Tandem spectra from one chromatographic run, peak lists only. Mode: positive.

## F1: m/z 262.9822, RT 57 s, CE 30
50.0506 8
92.1043 17
101.0087 24
104.9928 35
119.0192 100
133.8892 11
137.0297 25
161.0656 91
179.0763 48

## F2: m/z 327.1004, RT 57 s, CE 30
92.1015 30
92.1064 20
98.9846 44
111.9320 19
140.9948 59
168.9895 100
187.0251 15
274.2709 14

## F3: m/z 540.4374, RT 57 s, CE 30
60.0398 51
92.1010 100
92.1059 99
113.9783 61
314.0645 61
352.3993 65

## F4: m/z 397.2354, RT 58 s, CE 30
92.1025 100
98.9805 40
160.1279 48
218.8652 48
224.8352 42

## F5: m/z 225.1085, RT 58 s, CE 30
92.1019 2
101.0088 15
119.0191 61
124.0244 11
137.0293 17
142.0349 100
143.0551 2
160.0453 27
161.0657 39
165.0515 3
179.0764 23
184.0819 4

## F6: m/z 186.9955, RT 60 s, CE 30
98.9848 10
104.9926 100
140.9949 10

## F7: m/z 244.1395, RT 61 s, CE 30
92.1003 2
92.1053 3
101.0088 25
119.0192 92
124.0247 5
137.0296 22
142.0349 66
143.0557 5
160.0455 15
161.0296 4
161.0457 4
161.0659 100
164.0626 2
179.0406 5
179.0763 50
184.0822 6
202.0915 3

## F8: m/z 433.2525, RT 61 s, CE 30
59.0612 100
95.9960 38
175.8489 46
324.7373 45
393.4584 56

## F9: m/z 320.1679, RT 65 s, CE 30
103.9895 34
104.9922 34
231.2157 35
302.1568 100
320.1653 88

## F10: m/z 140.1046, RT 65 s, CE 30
56.9657 12
57.9356 11
74.0971 10
97.0500 9
98.9757 100
98.9845 16
111.0658 13
112.0754 11
116.9723 51
116.9860 63
134.9965 23
140.1048 34

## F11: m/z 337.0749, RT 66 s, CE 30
71.8835 60
92.1029 100
164.1368 82
285.9017 76

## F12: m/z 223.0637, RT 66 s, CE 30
57.0708 33
98.9755 56
149.0232 38
207.0312 35
223.0632 100

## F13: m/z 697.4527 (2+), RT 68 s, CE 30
125.3632 60
168.6501 56
175.3423 59
184.0740 81
227.2020 100
250.7638 61
650.5396 61
1178.4768 67
1345.4645 62

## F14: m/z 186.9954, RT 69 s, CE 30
51.7132 6
59.1488 6
59.4094 6
69.5100 6
72.5404 8
98.9845 10
99.6847 7
101.4846 8
104.2187 7
104.9926 100

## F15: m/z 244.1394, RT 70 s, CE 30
82.9985 2
101.0087 28
119.0191 100
124.0246 5
137.0295 31
142.0348 66
143.0553 6
160.0449 20
161.0658 100
179.0403 4
179.0762 52
180.8787 2
184.0813 6

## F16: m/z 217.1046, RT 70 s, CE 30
50.9664 5
53.0049 5
59.9169 4
60.0681 5
69.9626 6
106.9366 6
150.1176 6
152.9393 7
175.9989 8
189.8762 6
207.8335 6
217.1045 100

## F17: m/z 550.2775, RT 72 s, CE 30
55.0623 49
92.1040 100
104.9667 60
129.0545 57
227.8731 62
242.7560 64

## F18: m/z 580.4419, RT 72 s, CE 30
57.0523 33
79.0083 38
92.1049 100
127.8559 37
128.1330 40
158.8373 39
325.7234 49

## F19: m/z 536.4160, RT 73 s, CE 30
69.0705 76
89.0600 100
92.0447 52
107.0857 72
109.1015 69
121.1014 97
279.2588 65
458.6542 60

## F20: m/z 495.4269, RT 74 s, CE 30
59.0612 100
92.1045 5
124.0738 3
273.2092 3
428.3010 3

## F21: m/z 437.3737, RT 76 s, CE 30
59.0611 57
60.9908 48
92.1010 68
92.1059 64
135.0804 71
209.1165 100
210.1202 70
386.9645 74

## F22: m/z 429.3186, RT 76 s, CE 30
59.0612 47
106.1128 21
120.9074 19
121.0031 24
212.9893 23
268.2635 45
429.3164 100

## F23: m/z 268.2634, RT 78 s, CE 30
92.1036 3
98.9847 11
136.0616 9
268.2632 100

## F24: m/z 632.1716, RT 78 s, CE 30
59.0086 38
92.1034 90
559.8722 41
573.1556 51
632.1682 100

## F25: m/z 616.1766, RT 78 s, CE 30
196.0342 35
415.9939 43
549.0696 36
557.1602 100
616.1728 82

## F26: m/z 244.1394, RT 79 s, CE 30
101.0087 18
119.0191 78
124.0246 7
137.0295 22
142.0349 66
143.0559 4
160.0453 21
161.0293 2
161.0658 100
179.0399 6
179.0761 57
184.0816 10
202.0917 2

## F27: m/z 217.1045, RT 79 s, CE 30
78.0689 8
92.1045 15
175.9986 9
217.1045 100

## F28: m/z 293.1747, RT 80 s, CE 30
92.1013 19
114.8611 12
127.8671 13
181.0498 17
209.1168 16
235.0264 14
237.1114 46
286.2132 14
293.1738 100

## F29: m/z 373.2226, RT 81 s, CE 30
59.0612 54
88.9963 47
211.0453 83
279.1070 56
331.1742 100

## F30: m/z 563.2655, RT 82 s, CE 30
58.9316 18
92.1039 39
135.0971 21
305.7034 21
486.0343 23
552.3204 24
554.9875 25
563.2668 100

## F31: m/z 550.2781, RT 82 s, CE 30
85.8788 36
92.1020 100
173.0808 64
184.1763 38

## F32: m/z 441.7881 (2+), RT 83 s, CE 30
78.3024 19
81.0707 25
92.1014 29
99.4615 21
102.0917 100
123.1172 76
193.2319 20
202.1063 48
203.9788 20
216.1228 60
334.7278 64
363.7982 21

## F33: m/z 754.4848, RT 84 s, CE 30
131.9757 87
200.1935 81
238.8432 95
446.7227 100
484.2847 81
688.5944 95
740.7510 81

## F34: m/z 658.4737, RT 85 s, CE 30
65.0352 62
146.9804 68
180.8853 62
189.8596 78
227.1996 100
303.7169 62
344.0252 69
471.2725 65
494.5189 66
542.0070 76

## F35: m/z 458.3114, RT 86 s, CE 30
53.9262 50
59.0612 64
92.1032 100
118.0688 59
270.9171 63

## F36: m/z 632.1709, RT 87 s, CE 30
323.9679 32
343.2061 37
350.3586 38
500.1255 38
507.3643 34
632.1701 100

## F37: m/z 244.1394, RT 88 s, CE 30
101.0088 23
119.0192 89
124.0247 7
137.0296 24
142.0350 65
143.0557 5
160.0455 17
161.0293 3
161.0658 100
179.0404 3
179.0762 48
184.0822 6

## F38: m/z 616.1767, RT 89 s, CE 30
92.1020 51
130.9490 22
152.9783 23
247.9761 24
529.4530 25
557.1611 42
616.1761 100

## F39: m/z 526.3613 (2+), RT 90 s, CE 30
83.6962 18
102.0918 97
105.2423 19
121.4798 18
123.1172 19
135.0805 77
138.8814 16
191.9000 21
202.1071 36
209.1168 93
246.7034 18
248.5806 23
251.1643 60
291.9650 22
299.1639 29
375.7675 33
405.6785 21
411.1904 22
526.3655 100
646.1828 21
713.0857 20
837.0765 21

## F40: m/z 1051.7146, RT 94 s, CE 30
92.1027 50
96.9303 36
184.1700 100
202.1068 36
281.8756 43
639.5592 40

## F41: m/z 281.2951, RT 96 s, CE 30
92.1039 1
281.2948 100

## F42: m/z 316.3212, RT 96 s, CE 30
68.9075 6
77.9321 6
84.9159 7
92.1041 14
102.0923 6
128.0748 7
194.9613 6
256.2637 14
316.3192 100

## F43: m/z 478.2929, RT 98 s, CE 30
59.0612 6
59.9406 6
59.9570 5
69.0582 5
92.1054 8
103.0693 6
115.0082 6
135.0805 45
209.1172 100
251.1632 18
337.2726 12
352.2137 6

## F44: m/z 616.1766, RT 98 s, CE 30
54.9405 24
66.9822 33
193.1871 30
315.3439 28
557.1598 54
616.1719 100

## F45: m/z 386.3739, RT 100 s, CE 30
62.0222 5
75.0393 6
92.1029 16
232.7969 5
253.1500 7
279.9803 6
297.8385 5
328.3202 100
349.3479 7

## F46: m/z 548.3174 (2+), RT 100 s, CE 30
85.4526 10
92.1062 18
104.1075 24
135.8405 10
138.0766 11
139.1122 15
139.3779 11
143.4705 11
184.0731 100
277.2858 13
316.5700 15
460.7654 13
658.5126 15
743.8532 14

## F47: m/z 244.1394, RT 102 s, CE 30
92.1031 6
101.0087 33
119.0191 100
124.0244 11
137.0293 28
142.0349 62
143.0556 5
160.0453 17
161.0657 96
179.0764 44
184.0818 6

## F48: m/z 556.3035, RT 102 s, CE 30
145.8966 36
282.6888 43
310.1676 39
326.7939 42
327.8351 40
415.2844 100

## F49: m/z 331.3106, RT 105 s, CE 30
72.0839 5
80.9041 5
82.9970 5
125.8293 5
331.3101 100

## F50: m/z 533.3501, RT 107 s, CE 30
59.0612 100
92.1014 2

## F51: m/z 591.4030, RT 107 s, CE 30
59.0612 100
73.9629 2
92.1040 5
113.9735 2
316.3099 2
321.0515 2
525.5376 2

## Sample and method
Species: Homo sapiens
Mass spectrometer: Thermo Q Exactive Orbitrap
Run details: extract: MeOH:MeCN:H2O (5:3:2); method: lipidomics, positive mode; material: cultured CD34+-derived reticulocytes
Dataset: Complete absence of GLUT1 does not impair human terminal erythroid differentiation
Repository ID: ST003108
